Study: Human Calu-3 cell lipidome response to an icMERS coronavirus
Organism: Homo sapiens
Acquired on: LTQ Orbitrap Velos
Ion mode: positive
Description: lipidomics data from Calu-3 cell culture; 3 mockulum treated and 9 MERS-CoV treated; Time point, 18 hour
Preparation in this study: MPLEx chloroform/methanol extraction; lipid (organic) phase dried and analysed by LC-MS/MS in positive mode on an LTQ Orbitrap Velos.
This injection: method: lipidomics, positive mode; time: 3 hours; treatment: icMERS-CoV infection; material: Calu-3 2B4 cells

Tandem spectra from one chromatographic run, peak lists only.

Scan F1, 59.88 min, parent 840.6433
183.989|100.0
184.994|2.2
207.915|3.6
633.738|4.0
654.924|3.1
655.684|55.2
742.745|2.2
753.640|4.2
780.858|4.0
781.676|11.3
782.768|4.2
797.714|2.0

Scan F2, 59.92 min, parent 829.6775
183.996|100.0
630.062|2.5
630.708|10.4
644.745|3.1
667.824|12.9
769.872|2.8
770.779|5.0
785.880|2.1
786.703|11.3
811.794|32.4

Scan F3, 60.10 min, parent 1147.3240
356.156|81.3
495.017|22.7
503.509|40.4
510.532|68.6
557.591|43.5
577.519|46.4
584.354|46.6
796.863|24.1
957.617|34.3
1060.703|45.0
1089.076|24.4
1113.372|83.9
1130.140|30.6
1131.214|100.0

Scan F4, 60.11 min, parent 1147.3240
300.044|64.4
328.016|47.0
341.112|98.0
355.184|41.1
371.041|89.7
429.196|90.7
504.676|67.9
541.659|47.4
857.789|56.4
1013.898|47.1
1072.312|71.7
1104.986|39.4
1111.445|48.9
1112.252|100.0

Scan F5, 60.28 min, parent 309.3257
71.080|6.7
97.102|20.1
112.006|8.3
125.010|19.6
128.016|29.4
146.125|5.9
173.182|12.8
177.163|23.5
194.153|36.2
197.114|15.6
249.199|33.2
253.317|11.4
263.180|3.3
291.276|100.0

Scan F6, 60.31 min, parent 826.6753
120.966|3.3
125.000|3.0
164.008|3.8
184.073|100.0
185.077|11.5
186.078|4.6
222.013|6.3
335.330|2.3
487.221|2.6
605.551|2.6
627.532|3.5
685.554|5.9
783.529|7.3

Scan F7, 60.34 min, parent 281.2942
136.012|13.4
153.056|21.4
165.171|15.3
177.143|16.7
221.172|13.4
223.241|13.2
225.204|18.8
226.260|16.8
235.205|14.7
246.281|28.5
247.294|90.9
263.280|42.9
264.271|100.0
265.302|97.7

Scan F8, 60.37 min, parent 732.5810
97.101|4.3
184.073|100.0
266.284|5.1
267.288|5.4
339.289|28.3
340.292|44.4
341.295|25.7
364.261|6.9
365.265|10.9
366.267|5.2
367.321|39.2
368.324|73.2
369.327|48.3
393.296|7.2

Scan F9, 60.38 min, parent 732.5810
184.019|15.7
339.331|13.4
340.329|19.5
364.328|78.9
365.314|100.0
366.305|53.5
367.362|21.2
368.372|38.4
369.367|23.3
392.341|48.1
393.336|76.0
394.339|44.9
713.702|12.4
714.675|47.7

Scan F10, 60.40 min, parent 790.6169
184.023|100.0
185.067|20.9
186.030|4.2
605.663|83.5
747.613|3.7

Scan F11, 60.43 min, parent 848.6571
125.000|0.7
184.073|20.7
848.658|100.0

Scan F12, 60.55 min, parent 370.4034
97.133|2.1
306.376|2.1
324.397|2.7
329.030|2.8
352.400|100.0
353.356|12.8

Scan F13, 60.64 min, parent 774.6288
184.073|100.0
185.077|16.3
186.078|4.5

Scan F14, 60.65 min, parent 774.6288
184.001|100.0
184.984|17.9
185.974|2.3
504.393|2.8
505.392|4.8
731.589|3.9
774.626|29.0

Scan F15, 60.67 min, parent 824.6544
184.003|100.0
185.004|3.0
641.657|19.4
683.072|2.2
683.710|38.0
764.869|12.0
765.662|87.1

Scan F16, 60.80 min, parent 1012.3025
281.044|29.5
341.094|22.0
355.212|27.6
429.219|75.3
445.196|21.7
503.163|34.5
544.674|21.2
850.890|45.5
899.700|21.1
900.764|31.2
955.806|33.6
956.703|100.0
977.456|23.9
993.970|27.2

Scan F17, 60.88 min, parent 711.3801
340.002|33.4
441.278|8.3
442.275|9.6
564.629|8.8
565.626|100.0
586.585|7.1
587.608|48.7
590.648|22.2
591.659|39.1
612.609|28.3
613.635|20.5
692.521|4.6
693.737|15.2
694.411|37.3

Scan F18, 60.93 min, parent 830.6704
183.995|18.4
185.079|3.0
385.281|23.7
446.376|100.0
631.649|4.7
645.657|4.9
689.661|6.5
707.679|2.0
771.629|3.4
787.640|11.5
812.654|14.4

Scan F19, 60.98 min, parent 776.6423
184.014|100.0
185.005|19.4
185.987|3.8
652.703|49.7

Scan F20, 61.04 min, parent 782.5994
95.085|4.7
146.982|100.0
184.073|85.8
264.268|5.7
322.345|5.1
323.350|8.9
361.273|9.5
362.277|13.8
363.281|7.9
421.329|4.6
577.514|39.3
599.499|65.8
723.508|18.6
738.543|4.5

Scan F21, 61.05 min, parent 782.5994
361.323|17.5
362.314|22.5
363.314|8.2
390.353|9.9
392.389|5.2
393.355|8.7
420.391|74.1
421.383|100.0
422.368|37.6
599.626|10.0
641.686|65.1
723.605|62.0
763.717|20.8
764.719|22.8

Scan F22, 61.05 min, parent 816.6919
125.000|4.3
184.073|100.0
185.077|29.7
186.078|18.5

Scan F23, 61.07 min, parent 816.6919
184.017|100.0
185.005|37.7
186.032|22.6
187.063|3.0
631.678|6.1
675.735|2.9
757.608|9.4
773.710|6.2
797.978|3.5
798.800|25.0

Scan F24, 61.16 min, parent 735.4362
183.990|35.0
321.963|27.7
361.367|35.8
379.390|100.0
589.582|8.3
592.674|8.1
593.659|26.6
594.660|17.9
611.590|17.2
615.664|3.1
637.613|8.5
716.903|3.8
717.805|7.4
718.531|26.7

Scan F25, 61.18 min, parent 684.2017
149.045|27.4
221.085|47.1
225.043|25.8
239.095|12.0
281.052|19.1
285.010|16.7
299.062|11.3
341.018|100.0
342.018|15.4
355.071|64.6
356.071|10.4
359.029|63.9
400.985|16.1
429.089|37.4

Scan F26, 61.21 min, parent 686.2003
149.045|47.3
221.084|64.5
225.043|34.3
341.017|94.9
342.018|46.9
343.015|100.0
355.070|61.7
356.070|32.3
357.067|65.5
359.028|60.4
360.028|37.3
361.026|67.7
429.089|25.0
431.086|44.4

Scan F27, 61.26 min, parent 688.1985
149.045|36.0
221.084|39.4
223.080|36.2
341.017|33.8
342.017|33.8
343.015|100.0
344.015|43.5
345.013|40.4
357.067|64.1
359.062|26.7
360.029|26.0
361.026|70.0
363.022|27.7
431.086|27.8

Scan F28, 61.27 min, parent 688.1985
342.115|7.3
343.020|14.8
344.104|8.9
345.049|9.0
356.066|6.7
357.079|18.1
358.021|9.3
359.153|12.3
429.128|17.9
430.133|25.7
431.107|100.0
432.134|53.9
433.108|88.0
671.627|9.5

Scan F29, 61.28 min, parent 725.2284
361.289|22.3
362.230|13.9
364.235|100.0
365.218|29.0
578.556|5.4
600.563|9.7
601.561|8.6
627.709|9.9
666.608|18.3
681.604|30.6
682.612|13.3
706.683|11.1
707.696|20.2
708.609|5.3

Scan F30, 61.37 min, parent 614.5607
264.240|4.9
283.338|4.8
284.264|3.9
313.290|20.4
314.300|46.6
315.311|24.6
339.329|15.4
340.342|37.4
341.337|29.5
578.984|7.2
579.648|100.0
595.677|3.5
596.737|16.7
597.626|87.9

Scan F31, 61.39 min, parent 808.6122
146.982|26.9
184.073|100.0
250.253|5.3
262.253|31.2
264.268|6.9
362.277|4.2
387.289|14.3
388.292|20.2
389.295|10.6
421.326|3.9
603.525|8.1
625.512|31.5
628.601|12.0
749.533|17.2

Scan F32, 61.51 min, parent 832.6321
183.990|2.1
361.278|2.4
387.320|28.3
446.362|100.0
472.407|18.4
633.751|3.1
647.675|2.3
691.663|5.3
773.684|2.1
814.680|13.6

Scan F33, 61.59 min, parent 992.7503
649.730|65.5
650.713|26.4
668.871|40.5
727.750|37.0
808.745|27.9
810.760|57.5
838.803|28.2
919.220|26.3
932.925|78.5
933.706|36.0
934.907|44.7
949.031|26.0
974.955|100.0
975.864|40.7

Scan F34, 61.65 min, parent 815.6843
184.003|100.0
184.996|18.0
185.963|5.6
630.737|3.5
756.745|2.6
797.868|18.7

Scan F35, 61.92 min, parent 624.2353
147.065|12.8
149.045|32.3
207.032|21.4
221.084|100.0
225.043|50.9
239.095|28.2
266.284|7.7
281.051|29.1
284.295|14.1
295.103|33.9
299.062|18.1
355.070|8.0
369.122|10.5
606.617|36.1

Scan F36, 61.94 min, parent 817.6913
125.000|3.1
184.073|100.0
185.077|23.2
186.077|11.1

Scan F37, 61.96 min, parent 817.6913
184.011|100.0
184.990|27.9
185.992|15.9
385.330|4.5
434.349|19.4
633.672|33.5
759.581|12.9
775.790|2.8
800.812|7.4

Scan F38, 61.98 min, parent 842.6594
183.990|100.0
657.541|7.8
782.678|11.1
783.734|10.0
799.667|2.3
824.872|2.2

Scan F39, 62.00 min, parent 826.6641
183.946|48.2
184.923|7.3
627.572|10.7
683.721|3.7
684.763|7.3
685.658|100.0
725.617|3.8
766.733|3.4
767.575|5.0
783.604|2.7

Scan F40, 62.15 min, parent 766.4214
120.966|12.2
146.982|16.2
164.008|18.3
184.073|100.0
185.077|5.7
279.268|4.0
294.315|7.1
295.318|6.5
322.346|6.2
323.350|6.1
603.575|5.6
668.478|4.8
707.497|12.7
723.529|18.9

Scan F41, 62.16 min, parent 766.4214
184.035|17.2
294.340|3.2
361.416|2.8
406.393|4.4
603.687|4.5
619.917|3.0
625.617|20.3
641.740|6.0
642.724|3.1
643.775|4.9
668.667|6.3
707.693|60.6
723.615|100.0
748.750|4.6

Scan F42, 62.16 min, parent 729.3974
251.258|21.9
334.329|34.5
339.302|33.2
340.311|30.3
342.087|30.1
351.345|26.2
390.372|28.6
391.284|31.1
565.769|19.4
669.638|24.8
670.633|78.5
685.777|28.1
711.593|100.0
712.572|94.8

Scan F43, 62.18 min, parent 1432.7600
383.120|100.0
389.846|54.3
618.561|33.4
742.857|36.0
748.499|37.3
796.771|16.2
809.484|81.6
865.872|74.5
892.693|75.2
1007.706|38.4
1027.045|17.8
1092.919|16.6
1414.311|29.2
1415.784|49.9

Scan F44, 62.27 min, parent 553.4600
268.243|6.3
269.302|5.4
286.319|4.6
385.325|5.2
452.429|5.1
493.299|4.6
495.430|10.1
496.355|6.7
497.330|16.9
517.563|5.3
522.725|6.2
534.623|68.0
535.538|100.0
536.470|35.1

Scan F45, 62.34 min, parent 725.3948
249.303|2.7
263.313|2.8
333.404|26.7
340.144|24.0
350.263|3.8
351.406|100.0
707.761|6.9
708.588|21.4

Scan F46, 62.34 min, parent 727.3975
334.415|7.4
340.199|12.8
340.983|10.9
342.066|27.2
351.388|100.0
352.374|58.2
353.411|58.3
368.379|11.2
629.695|13.1
667.804|7.7
668.607|7.7
708.784|6.2
709.689|68.6
710.501|60.3

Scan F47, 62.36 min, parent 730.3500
183.970|3.7
294.300|3.0
339.301|27.2
340.334|23.4
364.272|24.0
365.266|18.3
367.434|6.6
368.450|9.0
392.321|100.0
393.311|89.8
712.699|11.1
713.687|33.2

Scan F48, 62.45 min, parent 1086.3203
267.027|11.6
281.108|30.9
341.026|14.7
355.088|100.0
371.184|17.5
429.243|35.2
503.121|23.4
577.282|12.8
723.691|9.3
747.592|9.3
1037.274|25.4
1051.106|8.5
1053.167|12.6
1069.046|16.9

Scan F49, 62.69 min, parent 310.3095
152.120|10.0
154.120|10.3
177.199|27.5
179.137|15.2
181.118|43.0
182.127|13.0
184.236|12.3
222.232|17.9
226.223|7.9
241.048|21.8
250.133|46.8
251.286|7.6
275.313|100.0
292.306|82.6

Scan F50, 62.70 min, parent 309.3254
309.203|0.5
309.220|0.6
309.236|0.7
309.253|0.7
309.269|0.7
309.326|100.0

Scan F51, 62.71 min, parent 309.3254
114.001|5.1
123.011|12.0
153.073|4.8
155.068|7.4
173.183|4.7
183.089|7.2
211.208|14.3
221.209|14.6
251.136|9.9
265.184|20.3
289.169|19.9
291.200|100.0
292.286|33.3

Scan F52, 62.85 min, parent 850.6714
184.073|15.8
850.673|100.0

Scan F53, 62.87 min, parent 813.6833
184.005|50.4
620.828|6.6
630.742|15.8
631.783|37.7
632.751|100.0
633.748|30.8
634.756|10.2
648.754|5.7
649.777|15.3
650.767|41.0
651.757|11.1
753.684|18.2
754.740|7.1
795.818|11.0

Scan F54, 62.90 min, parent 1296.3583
355.161|22.2
357.001|15.8
416.070|10.8
429.172|11.3
430.101|16.4
504.250|24.6
706.403|10.0
802.685|16.0
1013.234|10.3
1023.189|11.0
1230.325|15.5
1260.070|23.8
1261.379|100.0
1278.159|19.8

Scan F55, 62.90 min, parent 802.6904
125.000|6.6
167.980|4.6
184.073|100.0
185.077|11.2
759.526|3.5

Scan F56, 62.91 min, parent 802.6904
184.044|100.0
185.012|10.6
661.718|4.1
759.648|5.0
783.814|4.4
784.811|9.6

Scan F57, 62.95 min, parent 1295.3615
281.007|39.8
282.168|11.2
355.070|49.3
356.202|12.2
371.175|15.7
429.244|66.0
444.682|14.4
503.199|10.4
504.121|17.2
1038.020|10.2
1154.752|9.5
1234.860|11.0
1259.671|45.7
1260.408|100.0

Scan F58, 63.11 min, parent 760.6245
183.982|48.0
364.280|22.5
365.268|25.3
366.271|10.2
368.335|10.3
392.311|25.1
393.306|32.4
394.300|14.8
396.364|10.2
420.350|25.7
421.348|37.1
422.323|18.8
619.637|100.0
742.673|21.6

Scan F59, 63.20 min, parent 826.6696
184.001|100.0
222.010|2.6
627.615|27.3
643.640|3.4
645.818|3.0
646.856|3.3
685.693|83.3
725.663|6.0
766.791|7.5
767.700|17.9
808.775|3.2

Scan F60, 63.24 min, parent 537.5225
99.012|12.5
113.115|10.8
127.046|14.0
137.103|8.5
141.026|19.6
155.059|26.8
169.198|19.8
183.123|12.4
225.167|43.5
239.223|18.7
263.276|35.1
281.261|100.0
297.261|43.6
519.576|12.7

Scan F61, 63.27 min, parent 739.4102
340.042|23.1
347.360|29.3
365.352|100.0
592.673|4.6
593.715|2.6
614.579|8.7
618.652|10.5
619.669|14.4
640.686|12.1
641.737|9.7
720.824|4.6
722.194|35.3

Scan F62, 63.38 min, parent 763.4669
183.961|38.5
283.048|9.8
283.984|5.0
322.006|20.4
389.387|43.1
407.410|100.0
506.172|7.8
507.232|5.7
508.166|4.9
620.700|8.6
621.683|31.1
622.768|14.6
665.727|6.2
746.309|22.3

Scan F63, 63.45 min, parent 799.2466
184.017|100.0
185.121|5.0
421.500|10.6
613.650|3.4
657.826|25.0
658.807|10.4
738.551|13.7
739.677|97.7
740.687|22.4
741.700|3.6
755.699|9.2
756.668|4.3
780.810|16.7
781.820|14.7

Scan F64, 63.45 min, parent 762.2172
149.045|14.4
151.041|5.8
184.073|100.0
185.077|10.3
221.085|7.5
281.051|11.0
282.052|6.7
283.048|13.7
299.062|6.3
301.059|7.8
343.015|10.4
357.069|5.7
361.026|7.1
417.035|7.8

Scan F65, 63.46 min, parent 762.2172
184.047|43.0
281.053|20.0
282.072|15.9
283.035|34.6
284.032|8.3
431.162|17.5
432.128|8.8
433.095|8.5
505.174|26.5
506.179|18.4
507.166|26.5
619.758|11.6
620.729|100.0
621.722|22.9

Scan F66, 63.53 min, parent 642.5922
219.195|7.7
264.269|19.8
278.284|21.8
292.297|7.9
320.308|5.4
343.151|7.2
369.301|8.7
385.226|6.3
395.273|5.8
420.851|6.3
558.329|5.4
606.596|8.7
615.902|5.5
624.618|100.0

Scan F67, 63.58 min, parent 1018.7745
496.506|36.5
656.715|19.9
710.657|19.8
732.884|24.7
800.978|20.2
836.812|25.4
878.688|24.3
902.026|19.9
930.880|18.4
957.942|21.8
959.072|76.6
962.896|22.9
1000.737|100.0
1002.192|19.5

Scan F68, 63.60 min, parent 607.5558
247.215|25.6
248.215|29.6
265.288|100.0
266.260|94.6
267.257|54.5
268.267|38.4
321.297|15.9
322.324|20.8
323.388|19.4
341.372|22.6
342.345|20.7
532.595|18.8
551.480|19.7
589.718|29.1

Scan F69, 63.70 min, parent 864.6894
125.000|1.0
146.982|6.0
184.073|32.8
641.643|0.9
659.588|1.2
680.631|7.7
681.636|34.5
804.623|2.1
805.628|14.0
864.689|100.0

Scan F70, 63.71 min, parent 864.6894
184.007|3.2
680.736|4.9
681.720|8.7
804.773|86.8
805.726|100.0
806.467|3.3

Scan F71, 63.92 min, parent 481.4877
406.474|15.4
408.482|2.6
425.519|16.1
426.521|100.0
427.506|37.6

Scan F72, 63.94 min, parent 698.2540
147.065|17.5
149.045|43.8
207.032|23.4
221.084|100.0
225.043|60.9
239.095|26.6
281.051|41.3
295.103|26.1
299.062|26.4
311.294|8.8
312.299|6.6
355.070|7.8
369.121|8.4
679.679|15.5

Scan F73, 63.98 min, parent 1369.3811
341.069|31.0
355.181|19.7
356.003|11.2
429.230|33.7
430.264|24.3
501.659|12.7
503.256|11.7
849.570|46.8
850.267|12.0
1317.342|15.0
1333.061|13.0
1334.515|42.8
1335.502|100.0
1351.589|16.1

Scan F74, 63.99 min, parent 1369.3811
281.169|36.1
355.198|77.3
356.141|44.7
415.205|25.0
429.225|36.8
430.319|30.6
503.368|25.1
504.193|20.9
850.560|32.6
1317.236|20.1
1318.290|25.7
1331.225|18.8
1334.423|100.0
1350.891|29.6

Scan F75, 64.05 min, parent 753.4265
340.004|23.3
361.378|39.4
378.319|3.1
379.382|100.0
392.323|7.2
393.401|4.3
628.679|2.0
709.533|5.4
710.679|2.4
734.991|3.3
735.861|7.8
736.472|19.2

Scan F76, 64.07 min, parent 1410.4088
547.687|32.9
575.644|26.2
801.787|60.6
822.682|61.2
823.444|24.7
834.910|44.1
835.550|25.4
836.494|77.7
837.598|45.0
848.640|47.1
862.612|76.6
864.639|50.9
1331.899|25.3
1392.314|100.0

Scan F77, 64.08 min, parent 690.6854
183.963|32.2
265.229|14.2
439.148|13.0
496.588|99.2
549.580|14.6
565.363|100.0
579.462|40.3
632.797|39.3
654.725|14.4
655.632|8.4
671.732|15.1
672.646|74.1
673.615|32.2
690.695|95.1

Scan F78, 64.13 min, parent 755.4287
196.244|4.0
249.189|3.6
340.175|23.3
341.105|16.7
342.133|16.0
363.402|44.8
379.376|100.0
380.392|49.1
393.330|3.0
656.876|3.9
736.520|4.5
737.874|12.3
738.522|44.6
742.338|3.8

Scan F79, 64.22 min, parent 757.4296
341.968|19.9
364.407|16.2
365.448|15.7
379.451|18.4
380.436|69.8
381.457|100.0
382.455|8.7
393.365|12.2
615.760|17.3
654.802|10.5
697.718|47.2
698.718|12.3
739.850|15.2
740.578|9.8

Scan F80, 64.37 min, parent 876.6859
184.029|54.0
689.772|2.6
691.817|10.9
733.751|4.3
734.780|30.8
735.761|100.0
752.928|2.5
816.757|19.6
817.778|18.1
832.733|27.2
833.726|29.8
859.059|2.0

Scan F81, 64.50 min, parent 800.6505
184.023|100.0
461.413|2.4
504.430|4.0
532.382|2.1
560.481|2.4
659.706|18.2
739.738|4.6
740.673|40.0
741.702|14.2
781.910|2.5
782.793|3.0

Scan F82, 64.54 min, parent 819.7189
183.952|100.0
184.944|28.2
185.976|11.6
634.653|5.9
760.722|2.4
801.752|14.1

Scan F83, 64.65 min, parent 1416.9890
515.338|57.7
823.583|70.2
844.542|58.3
871.813|46.0
879.742|40.1
880.813|100.0
942.789|65.2
957.057|41.5
1058.409|59.1
1164.642|39.6
1274.267|89.2
1357.134|69.9
1398.127|62.7
1399.470|81.1

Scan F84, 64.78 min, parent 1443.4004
575.615|13.1
825.504|23.2
843.578|44.9
851.639|38.6
852.583|20.0
853.658|42.6
869.547|100.0
870.877|32.6
871.586|58.6
872.550|22.3
879.646|35.3
897.615|51.3
898.717|13.2
1409.429|12.9

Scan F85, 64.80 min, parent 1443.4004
355.075|13.5
415.332|8.5
429.145|9.4
575.632|12.3
825.519|20.1
843.541|34.0
851.567|25.7
853.525|37.9
869.564|100.0
871.484|61.1
879.534|32.2
897.587|45.8
1189.963|7.4
1408.211|40.9

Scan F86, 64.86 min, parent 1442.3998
341.089|14.5
355.135|17.8
429.060|100.0
503.054|28.8
843.446|27.9
847.458|14.7
851.030|23.0
890.118|15.4
1185.037|11.4
1390.274|11.0
1405.172|17.6
1406.470|48.4
1407.349|73.0
1425.348|15.6

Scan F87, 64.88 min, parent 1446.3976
575.610|34.6
599.574|39.1
844.589|31.5
845.569|38.7
847.431|70.1
849.612|45.6
852.457|30.5
853.582|39.0
855.638|37.9
870.537|47.8
871.626|88.4
872.683|69.6
873.489|100.0
899.622|34.6

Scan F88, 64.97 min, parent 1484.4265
573.616|25.9
575.628|20.6
609.585|22.0
789.849|19.6
802.506|16.3
884.608|17.2
886.605|20.9
908.531|17.3
909.684|16.9
911.745|18.7
1056.396|43.4
1368.214|17.1
1438.552|15.1
1484.418|100.0

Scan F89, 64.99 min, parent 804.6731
183.953|100.0
184.942|19.2
185.991|3.4
680.637|4.4

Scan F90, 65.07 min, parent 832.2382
147.066|27.1
149.045|75.0
184.073|26.5
221.084|89.2
225.043|37.7
266.999|40.7
281.051|100.0
285.010|63.6
299.062|60.9
341.018|50.3
344.977|26.1
355.070|80.9
359.029|33.3
400.985|32.1

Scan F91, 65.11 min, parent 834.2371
149.045|48.3
221.084|68.9
225.043|22.2
239.094|20.5
281.051|58.5
282.052|20.1
283.048|23.8
285.009|23.6
299.061|37.2
341.017|25.7
343.015|20.3
355.070|100.0
356.070|50.2
357.067|68.0
